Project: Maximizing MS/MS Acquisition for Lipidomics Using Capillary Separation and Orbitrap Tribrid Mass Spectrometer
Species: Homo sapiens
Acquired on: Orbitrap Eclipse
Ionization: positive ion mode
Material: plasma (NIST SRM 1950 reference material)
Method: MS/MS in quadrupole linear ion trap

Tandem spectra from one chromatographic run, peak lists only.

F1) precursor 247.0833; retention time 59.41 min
224.0600 (100), 100.0300 (47), 162.9310 (38), 107.0300 (36), 201.1221 (35), 114.9831 (35), 56.9630 (31), 109.0551 (31), 149.0260 (29), 218.9280 (28), 229.0210 (26), 58.8960 (26), 116.0320 (20), 121.0100 (20), 158.9121 (20), 54.8940 (19), 72.9640 (18), 175.0030 (17), 173.1931 (16), 133.0720 (16), 135.1301 (16), 176.9771 (16), 93.0020 (15), 68.9260 (15), 187.1831 (15), 80.9280 (13), 189.0271 (13), 147.0170 (12), 230.2601 (12), 70.0350 (11), 139.9900 (11), 204.0281 (11), 204.9420 (11), 110.9780 (11), 97.1170 (10), 119.1210 (9)

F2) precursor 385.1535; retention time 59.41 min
129.1280 (100), 111.1470 (76), 147.0490 (54), 101.0620 (23), 71.0130 (22), 227.9900 (22), 91.0190 (12), 72.9870 (12), 56.9540 (10), 226.8750 (10), 227.2221 (9), 225.1360 (9), 223.8810 (9), 354.8650 (9), 355.2610 (8), 246.8561 (8), 284.9130 (8), 226.1711 (7), 240.7911 (7), 223.0700 (7), 259.0741 (6), 150.0220 (6), 241.2420 (6), 242.2640 (6), 299.9771 (5), 315.8690 (5), 298.0050 (5), 228.9780 (5), 149.1761 (5), 264.8510 (4), 371.2430 (4), 338.2780 (4), 113.0521 (4), 290.9330 (4), 249.9571 (4), 342.1821 (4)

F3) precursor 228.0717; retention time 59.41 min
54.9191 (100), 55.9291 (46), 83.0281 (45), 84.0910 (33), 72.9980 (19), 210.0970 (14), 88.1170 (12), 60.0120 (12), 56.9271 (11), 94.9641 (10), 200.0551 (8), 73.9230 (8), 86.9970 (7), 123.1501 (6), 104.9790 (4), 97.9811 (4), 122.1450 (4), 165.1841 (3), 119.9590 (3), 167.9941 (3)

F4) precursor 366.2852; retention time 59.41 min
58.9680 (100), 101.1310 (54), 157.0411 (36), 320.0721 (35), 115.0750 (28), 323.7431 (26), 337.9270 (25), 155.9010 (22), 282.0910 (21), 284.8120 (20), 117.1590 (19), 135.9020 (17), 141.9810 (15), 88.0490 (14), 99.0040 (14), 86.9930 (14), 168.9511 (13), 224.8610 (11), 203.0141 (11), 210.2180 (10), 289.0660 (9), 194.9140 (8), 123.0810 (8), 243.9270 (8), 169.9420 (8), 85.9910 (7), 107.0660 (7), 276.9350 (7), 214.9021 (7), 277.8980 (7), 127.1430 (6), 272.0130 (6), 163.9120 (6), 96.9541 (6), 188.8270 (6), 293.2830 (6)

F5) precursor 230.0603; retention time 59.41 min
100.0811 (100), 101.0100 (80), 202.0520 (51), 107.9851 (30), 109.0080 (24), 68.9850 (20), 183.9460 (20), 115.0371 (20), 70.0610 (19), 55.0860 (15), 211.9920 (14), 67.0051 (13), 95.0340 (13), 113.0391 (11), 148.0680 (11), 213.2120 (11), 114.0891 (10), 111.0290 (10), 72.9590 (10), 107.0280 (10), 195.2220 (9), 56.9620 (9), 87.9850 (9), 137.1160 (8), 130.0091 (8), 188.2010 (7), 88.9170 (7), 135.1100 (7), 123.1311 (7), 203.0111 (7), 116.0540 (6), 133.0420 (6), 177.0120 (6), 128.8800 (6), 96.9110 (6), 159.0600 (6)

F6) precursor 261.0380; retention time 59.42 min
149.0331 (100), 243.1600 (99), 113.9921 (69), 159.0140 (68), 216.0650 (59), 54.9320 (51), 123.1330 (49), 109.0030 (48), 95.0000 (45), 145.1480 (44), 163.0520 (43), 56.8970 (41), 170.0121 (41), 112.9830 (40), 219.0670 (37), 160.8491 (32), 121.0321 (31), 216.9370 (31), 91.0591 (30), 147.1491 (30), 160.1860 (28), 233.8501 (28), 225.1591 (26), 131.9811 (25), 186.9310 (24), 111.0611 (23), 202.9270 (23), 201.0070 (22), 84.8670 (21), 169.1230 (21), 133.1311 (19), 190.0730 (19), 72.9570 (18), 183.0420 (17), 175.0270 (17), 204.7770 (16)

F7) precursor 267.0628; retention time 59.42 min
249.0491 (100), 98.9480 (95), 56.9390 (48), 109.0270 (48), 83.0090 (35), 70.9430 (34), 146.8980 (33), 231.0750 (29), 84.9640 (28), 149.0080 (27), 207.0350 (26), 122.9620 (26), 80.9340 (25), 209.0911 (20), 167.0210 (19), 221.1300 (19), 137.1491 (19), 161.0381 (18), 97.1060 (17), 150.8730 (17), 135.1471 (16), 164.9360 (16), 102.8980 (16), 176.8000 (15), 68.9300 (15), 111.1430 (15), 188.9840 (15), 179.0010 (15), 89.0560 (15), 177.1380 (14), 224.9950 (14), 212.8890 (14), 107.0870 (12), 92.9130 (12), 95.0360 (12), 193.1160 (12)

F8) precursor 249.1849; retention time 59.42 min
206.0470 (100), 100.9401 (97), 57.0051 (89), 58.9510 (89), 232.1540 (83), 79.0451 (59), 222.1650 (57), 226.8440 (56), 88.0171 (50), 119.0590 (49), 204.0380 (47), 162.0100 (47), 83.9440 (43), 105.0420 (38), 87.1031 (37), 117.9460 (37), 81.9730 (31), 109.9330 (30), 221.8550 (29), 90.9870 (27), 122.1220 (26), 110.9811 (23), 137.9880 (23), 115.0301 (23), 229.0151 (22), 150.0180 (21), 196.8620 (20), 109.1240 (20), 229.9970 (20), 185.8630 (19), 184.9490 (19), 190.2131 (18), 198.9830 (17), 192.0720 (17), 171.0150 (17), 134.0790 (16)

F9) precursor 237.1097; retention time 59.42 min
58.9350 (100), 121.0090 (90), 95.1330 (90), 109.0291 (82), 110.9860 (61), 177.1850 (60), 105.1270 (60), 149.1650 (56), 57.0070 (56), 220.0760 (53), 93.0500 (42), 161.1380 (40), 54.9751 (39), 97.0620 (39), 73.0261 (37), 119.0650 (37), 190.9730 (37), 137.1800 (33), 145.0770 (32), 159.0280 (31), 82.9521 (30), 107.0240 (30), 133.0621 (29), 135.0750 (27), 96.0401 (27), 218.9630 (26), 163.1620 (26), 211.0290 (21), 180.9440 (21), 167.0431 (18), 219.2710 (16), 91.0130 (16), 99.0821 (15), 201.1740 (15), 104.0830 (13), 108.0291 (13)

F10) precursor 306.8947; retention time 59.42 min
120.9280 (100), 99.0780 (25), 213.1640 (18), 90.9511 (18), 99.9500 (16), 59.0220 (16), 212.8080 (11), 148.9061 (10), 289.0421 (9), 115.1401 (8), 135.1491 (7), 147.0690 (7), 243.0590 (7), 109.1020 (6), 181.0121 (6), 112.9811 (6), 261.1110 (5), 175.0991 (5), 159.1160 (4), 106.9700 (4), 122.9790 (4), 71.9420 (4), 295.7750 (4), 201.2210 (4)

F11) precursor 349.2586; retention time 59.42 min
146.9871 (100), 229.0080 (36), 56.9500 (35), 99.0541 (18), 148.9980 (16), 59.0531 (15), 231.1211 (9), 303.2120 (8), 115.0251 (8), 331.2451 (8), 109.1140 (7), 70.9500 (7), 119.0590 (6), 113.0160 (5), 304.8540 (5), 290.9470 (5), 167.0000 (5), 193.1980 (5), 259.2390 (4), 216.0201 (4), 123.1151 (4), 144.9760 (4), 271.7621 (4), 155.0171 (3), 207.0291 (3), 283.1300 (3), 136.9400 (3)

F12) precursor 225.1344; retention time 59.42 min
54.9260 (100), 81.0670 (33), 105.0180 (30), 79.0220 (11), 68.9640 (5), 146.9910 (5), 56.9131 (3)

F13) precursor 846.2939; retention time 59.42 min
224.9170 (100), 221.1561 (75), 239.0471 (62), 299.0851 (56), 648.9360 (48), 837.6260 (39), 321.3220 (38), 124.9700 (34), 538.4070 (30), 369.1010 (27), 540.9290 (25), 458.7200 (22), 148.9061 (22), 327.2081 (22), 133.0670 (21), 339.1940 (21), 758.5920 (21), 167.0540 (20), 545.1581 (20), 245.2450 (19), 681.4130 (18), 90.9131 (18), 535.3550 (17), 717.9860 (17), 355.3050 (17), 246.0710 (16), 184.2351 (16), 360.9290 (15), 164.1750 (15), 268.8331 (15), 715.3240 (14), 662.4650 (14), 316.1850 (14), 450.3920 (13), 191.0720 (13), 668.2110 (13)

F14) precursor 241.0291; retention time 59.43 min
223.0611 (100), 57.0080 (78), 95.0121 (77), 68.9460 (73), 54.9041 (71), 83.0780 (68), 104.9680 (57), 100.1100 (47), 111.1180 (46), 97.0581 (46), 109.0940 (45), 199.0030 (43), 184.2180 (41), 81.0420 (39), 71.1050 (39), 181.1311 (38), 107.0680 (37), 93.0930 (36), 121.1120 (36), 212.9290 (34), 144.9830 (34), 99.0400 (34), 135.0120 (32), 185.0920 (30), 164.8550 (29), 196.8850 (27), 204.9931 (27), 85.0960 (24), 129.1070 (24), 187.0230 (24), 101.0501 (23), 162.9880 (22), 139.0901 (22), 123.1590 (22), 214.9830 (21), 141.1260 (21)

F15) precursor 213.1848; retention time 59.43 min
68.9930 (100), 141.1400 (74), 56.9811 (60), 99.0580 (50), 54.9530 (47), 157.0240 (40), 107.0240 (35), 97.0430 (35), 95.1250 (31), 111.1210 (28), 126.0361 (27), 121.1120 (26), 195.1610 (26), 109.0780 (25), 82.9860 (25), 185.1930 (24), 85.0730 (23), 93.0690 (22), 135.0560 (21), 177.1710 (21), 149.0670 (21), 137.1260 (19), 71.0790 (18), 81.0830 (18), 133.1070 (16), 78.9920 (16), 127.1120 (14), 171.1180 (14), 128.9670 (14), 152.9070 (14), 125.0530 (13), 66.8941 (12), 138.9280 (12), 91.0520 (11), 104.9161 (10), 203.0350 (10)

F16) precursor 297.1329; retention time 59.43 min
227.0320 (100), 72.9790 (29), 225.0800 (28), 90.9731 (28), 226.0381 (26), 54.9151 (25), 57.0120 (19), 229.0591 (17), 283.0620 (15), 68.9741 (15), 281.1380 (12), 93.0490 (10), 74.9390 (7), 139.0820 (6), 71.0060 (5), 84.9750 (5), 83.0940 (5), 86.9721 (4), 110.9910 (4), 123.0740 (4), 130.9640 (3), 74.0231 (3)

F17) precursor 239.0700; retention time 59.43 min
221.1010 (100), 91.0411 (69), 72.9940 (46), 89.1171 (37), 57.0150 (34), 104.9921 (33), 123.1060 (20), 95.0660 (19), 68.9621 (16), 133.0040 (16), 162.9901 (15), 58.9880 (13), 148.9091 (11), 67.0150 (11), 165.0950 (10), 82.9790 (9), 70.9720 (9), 97.1010 (9), 80.9690 (8), 161.0221 (8), 178.9561 (8), 167.0931 (6), 54.9120 (6), 111.0160 (6), 193.1560 (5), 138.9821 (5), 137.0511 (5), 120.9960 (5), 141.0401 (5), 221.7441 (4), 183.1570 (4), 113.0560 (4), 185.0810 (4), 224.0881 (3), 75.0881 (3), 210.9800 (3)

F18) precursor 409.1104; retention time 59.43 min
229.0350 (100), 270.9901 (75)

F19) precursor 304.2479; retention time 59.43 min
111.1080 (100), 69.0220 (48), 113.0330 (16), 99.0210 (12), 80.9441 (7), 100.0841 (6), 54.9710 (5), 215.0730 (4), 225.1640 (4), 100.9010 (4), 150.8400 (4), 287.2170 (4), 286.2600 (4), 258.1171 (4), 83.0430 (3), 71.0311 (3)

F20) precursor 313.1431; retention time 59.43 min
203.1371 (100), 139.0750 (92), 90.9921 (91), 149.0390 (91), 121.1130 (74), 55.0370 (54), 92.0461 (51), 81.0770 (50), 226.0531 (44), 71.0420 (43), 57.0081 (40), 151.0130 (29), 93.0040 (28), 97.0871 (28), 225.0941 (23), 185.1330 (22), 149.9521 (21), 227.0110 (19), 110.9230 (19), 82.0610 (18), 82.9730 (16), 69.0150 (13), 55.9290 (12), 105.0120 (12), 297.0800 (12), 129.0350 (12), 95.0050 (10), 147.0181 (8), 173.0740 (8), 187.1541 (7), 102.0311 (7), 245.1251 (6), 133.1781 (6), 156.9280 (6), 256.1020 (5), 72.9590 (5)

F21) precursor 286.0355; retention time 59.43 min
218.8130 (100), 162.8450 (66), 144.9330 (64), 56.9450 (64), 160.8301 (60), 245.0800 (56), 217.0600 (51), 163.1470 (36), 70.9931 (33), 173.0140 (28), 226.0631 (24), 262.8240 (22), 251.1230 (21), 267.9720 (21), 99.0691 (20), 244.1741 (19), 162.0891 (19), 170.8971 (17), 152.9860 (17), 269.9660 (14), 158.9831 (14), 96.9951 (14), 58.0560 (14), 54.9840 (13), 179.0611 (13), 86.0600 (13), 99.9800 (11), 160.0080 (11), 148.8890 (11), 137.1501 (10), 157.8921 (10), 117.9840 (10), 161.1830 (9), 85.0860 (9), 110.9210 (9), 110.1320 (9)

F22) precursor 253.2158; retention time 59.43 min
98.9130 (100), 197.0401 (99), 56.9370 (71), 228.9830 (62), 140.9800 (44), 123.0510 (34), 225.1601 (32), 95.1021 (30), 179.1870 (30), 109.0230 (26), 80.9931 (23), 69.0420 (22), 71.0351 (18), 137.0970 (17), 110.9870 (17), 82.9350 (16), 183.1471 (16), 55.0241 (14), 195.0140 (13), 58.9270 (13), 234.8280 (13), 151.1550 (13), 84.9031 (12), 121.0100 (12), 236.1310 (11), 67.0020 (11), 230.2040 (10), 146.9691 (10), 163.0601 (10), 175.1650 (10), 229.8280 (10), 178.8070 (9), 106.9160 (9), 105.0720 (9), 101.0980 (9), 216.9760 (8)

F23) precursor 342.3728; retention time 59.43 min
99.0390 (100), 56.9201 (99), 72.9890 (90), 91.0310 (83), 85.0890 (47), 54.9050 (45), 110.9980 (44), 326.1320 (37), 324.2671 (31), 73.9140 (26), 95.0130 (25), 245.1140 (24), 134.9870 (21), 99.8880 (20), 210.8851 (20), 175.8810 (17), 229.2470 (17), 264.9180 (15), 325.7040 (14), 109.0710 (14), 284.0630 (14), 285.0291 (13), 302.2231 (13), 253.2030 (11), 82.9721 (11), 139.0870 (11), 214.0581 (11), 296.9620 (10), 296.1940 (10), 270.1810 (10), 138.1360 (10), 273.0941 (8), 96.8660 (8), 66.8800 (8), 81.9910 (7), 327.9950 (7)

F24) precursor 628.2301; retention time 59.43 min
239.1980 (100), 297.0290 (88), 241.1090 (67), 299.0780 (65), 222.0081 (60), 226.9730 (59), 221.1320 (52), 226.0681 (51), 371.0770 (49), 225.0091 (46), 223.0070 (46), 229.1170 (39), 355.1180 (36), 148.9190 (34), 300.9781 (27), 240.0070 (27), 90.9260 (26), 298.0540 (23), 132.8740 (22), 72.9040 (21), 314.8801 (21), 147.8530 (18), 357.0500 (17), 361.7430 (17), 610.2770 (17), 146.8330 (17), 224.0601 (17), 547.0910 (17), 359.3000 (15), 227.9500 (15), 463.3050 (14), 328.2081 (14), 563.2510 (13), 556.6690 (13), 170.9100 (13), 302.0341 (12)

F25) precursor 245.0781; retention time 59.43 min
221.9841 (100), 162.9740 (94), 204.0630 (90), 144.9710 (74), 216.9720 (66), 160.8480 (55), 99.0570 (44), 161.1610 (40), 114.0590 (23), 111.0431 (22), 185.0060 (18), 219.1500 (18), 86.0511 (17), 55.9251 (15), 95.0501 (14), 214.8680 (13), 120.9911 (13), 189.0050 (13), 162.1291 (12), 115.0570 (12), 131.0720 (11), 187.0580 (11), 119.0941 (11), 140.0350 (11), 175.0981 (10), 133.1401 (10), 178.8370 (10), 109.0910 (9), 201.0960 (9), 134.9950 (8), 72.8920 (8), 106.9440 (8), 217.8300 (8), 157.2050 (7), 171.0310 (7), 149.0461 (7)

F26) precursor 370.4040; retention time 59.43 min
300.0920 (100), 149.0090 (73), 166.9770 (71), 149.9590 (45), 299.0650 (40), 168.0090 (38), 328.2161 (19), 327.8730 (11), 282.2220 (10), 56.9540 (8), 226.0140 (8), 85.1020 (8), 74.0420 (5), 225.0120 (5), 284.1630 (4), 101.1411 (4), 90.9920 (4), 73.0701 (4), 281.8690 (4), 280.9500 (3), 297.8291 (3), 370.4070 (3)

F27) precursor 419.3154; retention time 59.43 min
171.1250 (100), 172.1320 (84), 70.9980 (61), 149.0740 (56), 56.9920 (33), 86.0430 (28), 403.0620 (26), 71.9690 (26), 149.9760 (25), 375.2421 (19), 151.0220 (16), 128.0711 (15), 321.0640 (14), 336.0160 (11), 364.1501 (9), 386.4630 (8), 354.9400 (7), 198.7671 (6), 167.9320 (6), 214.8530 (5), 394.0201 (5), 301.3541 (5), 317.6930 (5), 156.7990 (5), 133.1601 (5), 57.9070 (5), 200.8980 (5), 285.2060 (5), 318.0240 (4), 297.9440 (4), 309.8460 (4), 201.9850 (4), 341.2040 (4), 273.2470 (4), 64.9080 (4), 312.0750 (4)

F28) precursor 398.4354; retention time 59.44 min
71.0620 (100), 256.9931 (60), 395.8300 (50), 338.1981 (42), 73.0611 (32), 316.1210 (31), 381.4020 (29), 284.1850 (26), 185.0801 (26), 56.9910 (25), 380.0221 (24), 87.0140 (24), 309.0010 (23), 320.0481 (21), 85.9540 (18), 238.8820 (18), 290.0981 (17), 145.9621 (17), 102.8770 (16), 190.0810 (16), 355.8980 (14), 85.0280 (14), 98.9610 (13), 209.0400 (12), 213.1380 (11), 331.0670 (11), 334.9621 (10), 101.0050 (10), 264.9930 (10), 356.2530 (10), 243.0490 (10), 289.2680 (9), 88.0321 (9), 258.0740 (8), 306.1021 (8), 162.8560 (8)

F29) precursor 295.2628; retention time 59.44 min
224.9951 (100), 90.9771 (34), 227.0331 (15), 73.0301 (14)

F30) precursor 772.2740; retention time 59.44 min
239.0460 (100), 300.9501 (52), 225.0700 (40), 221.0040 (34), 371.0401 (32), 299.1490 (25), 629.7601 (22), 141.1150 (22), 709.6120 (21), 588.2060 (20), 578.9190 (19), 166.9370 (19), 227.0980 (19), 492.2490 (17), 683.4911 (17), 649.6050 (16), 297.9980 (16), 593.1641 (15), 661.8350 (15), 627.1790 (15), 370.1250 (14), 535.6210 (14), 645.0700 (14), 635.2760 (14), 284.0070 (14), 283.0980 (13), 560.4740 (13), 606.4560 (13), 727.3520 (13), 435.6850 (12), 416.8291 (12), 525.8460 (12), 619.7170 (12), 731.7910 (12), 221.9140 (11), 158.8560 (11)

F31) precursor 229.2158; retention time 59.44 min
100.0790 (100), 108.0950 (22), 68.9650 (21), 114.1110 (12), 54.9670 (9), 115.0810 (7), 88.0590 (7), 151.0420 (7), 95.0880 (5), 83.0060 (4), 210.9610 (4), 122.9980 (3), 73.0820 (3)

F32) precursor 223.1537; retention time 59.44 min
149.0280 (100), 72.9581 (14), 209.0090 (9), 93.0400 (8), 75.0440 (7), 177.0110 (5), 44.9191 (5), 204.9961 (5)

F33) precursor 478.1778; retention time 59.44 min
371.1320 (100), 301.0260 (96), 239.1220 (76), 297.0930 (75), 222.9830 (68), 225.0040 (67), 241.0380 (65), 227.0611 (64), 149.0630 (52), 166.9590 (49), 220.9660 (49), 298.9441 (41), 300.0130 (34), 226.0420 (28), 150.9850 (26), 240.0670 (24), 294.9860 (19), 369.0950 (19), 91.0490 (19), 72.9380 (17), 221.9250 (17), 295.3210 (16), 282.9990 (16), 149.9191 (14), 314.9550 (13), 169.1530 (12), 222.2290 (11), 370.1181 (11), 356.9940 (10), 167.9260 (9), 371.6660 (9), 281.0440 (8), 296.0580 (8), 370.7590 (7), 312.9420 (7), 355.1170 (6)

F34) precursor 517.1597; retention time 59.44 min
224.9740 (100), 221.0441 (83), 238.9771 (79), 295.0410 (28), 226.9431 (16), 73.0080 (16), 148.9330 (14), 499.1281 (14), 90.9300 (11), 449.1510 (10), 284.9691 (10), 313.2570 (9), 466.8430 (7), 166.9570 (7), 228.2700 (7), 340.9100 (7), 425.0661 (7), 378.7570 (6), 204.1960 (6), 249.8251 (6), 354.8430 (5), 133.0810 (5), 401.1360 (5), 377.8300 (5), 367.9531 (5), 275.1450 (4), 413.2310 (4), 364.9501 (4), 408.8461 (4), 207.1731 (4), 436.3060 (4), 447.2550 (4), 256.7790 (4), 328.2800 (4), 452.6670 (4), 487.1031 (4)

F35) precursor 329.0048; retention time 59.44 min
90.9930 (100), 148.9760 (47), 98.9921 (38), 241.0130 (23), 223.0941 (11), 295.1590 (9), 129.0070 (7), 225.0620 (7), 84.9560 (6), 188.0340 (6), 269.2861 (5), 221.0531 (5), 256.9710 (4), 68.9170 (4), 164.9120 (4), 216.0281 (4), 313.1451 (4), 239.9330 (3), 238.0830 (3)

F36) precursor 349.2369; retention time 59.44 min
147.0421 (100), 228.9590 (74), 148.9191 (45), 57.0130 (28), 331.1560 (9), 303.2190 (9), 219.2800 (9), 139.1410 (8), 209.0930 (8), 192.9971 (8), 163.0050 (8), 59.0080 (7), 142.0501 (7), 98.9600 (6), 280.9920 (6), 332.2180 (6), 70.9340 (6), 247.0700 (6), 157.0941 (5), 118.9920 (5), 211.0070 (5), 100.0450 (5), 113.1370 (5), 197.1310 (5), 243.1230 (5), 261.9950 (5), 321.2640 (4), 80.8680 (4), 136.8201 (4), 275.1501 (4), 115.1431 (4), 114.0120 (4), 101.0940 (4), 295.3210 (4), 175.0830 (4), 131.0560 (4)

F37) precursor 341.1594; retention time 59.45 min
91.0841 (100), 98.9481 (97), 72.9710 (88), 324.9701 (40), 109.0100 (4), 71.0350 (4), 323.0000 (4), 57.0651 (4), 68.9891 (3), 80.9590 (3), 78.9600 (3)

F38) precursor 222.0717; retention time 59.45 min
72.9690 (100), 90.9970 (94), 204.0470 (66), 92.0370 (53), 73.9071 (50), 140.1001 (8), 87.0370 (8), 165.9230 (7), 74.9650 (6), 95.9900 (5), 94.9630 (5), 208.0710 (4), 174.1140 (4), 86.1210 (3), 138.0081 (3), 75.8770 (3)

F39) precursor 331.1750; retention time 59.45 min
98.9820 (100), 228.9780 (8), 81.0090 (7), 108.0450 (6), 176.8781 (6), 271.0830 (6), 90.8921 (5), 313.2451 (5), 214.9980 (5), 85.0120 (4), 73.0130 (4), 89.0501 (3), 174.9530 (3), 116.8910 (3), 212.9551 (3)

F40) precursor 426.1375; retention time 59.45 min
229.0291 (100), 270.9601 (71), 101.0151 (35), 326.2650 (32), 289.0080 (25), 98.9941 (19), 59.0101 (18), 210.2090 (15), 276.9200 (15), 285.2121 (15), 142.0890 (14), 243.1381 (11), 397.8390 (11), 267.9710 (11), 219.9950 (11), 310.8190 (10), 349.0750 (10), 70.0331 (9), 339.1641 (9), 246.9370 (9), 268.8961 (9), 288.2730 (8), 280.9201 (8), 191.0151 (8), 239.9360 (8), 187.7900 (8), 279.9990 (7), 56.9391 (7), 100.1101 (7), 97.9930 (7), 334.4150 (6), 345.2160 (6), 97.0850 (6), 409.2730 (6), 337.8440 (6), 178.0110 (6)
